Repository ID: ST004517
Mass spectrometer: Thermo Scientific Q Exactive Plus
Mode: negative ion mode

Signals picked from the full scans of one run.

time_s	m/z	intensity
1030	99.9259	2.5e5
1031	169.0257	3.6e5
1031	89.0245	7.4e4
1032	84.9908	4.2e5
1032	116.9210	3.5e5
1032	298.0061	1.9e5
1032	139.9447	1.6e5
1032	106.0412	9.1e5
1033	251.9222	7.5e4
1035	116.9286	2.8e5
1035	113.9263	1.6e5
1035	131.0364	1.3e5
1035	90.0099	1.2e5
1035	83.0252	9.4e4
1035	116.0255	8.5e4
1035	107.0364	8.0e4
1036	84.0091	8.1e5
1037	116.9210	3.8e5
1037	621.4377	3.5e5
1037	101.9338	2.3e5
1037	98.9393	1.0e5
1038	113.9263	1.6e5
1038	84.0091	7.7e5
1039	106.0411	4.1e5
1040	84.9908	5.0e5
1041	660.4487	1.9e5
1041	90.0098	7.8e4
1042	767.6749	1.7e5
1042	691.5639	1.4e5
1042	728.6420	1.1e5
1042	196.0367	1.1e5
1042	101.9809	1.1e5
1045	191.0076	7.6e5
1045	80.0119	1.4e5
1045	765.6592	9.4e4
1045	100.9856	7.8e4
1046	101.9809	1.2e5
1046	84.9908	6.2e5
1047	653.5478	6.6e5
1047	739.6212	1.1e5
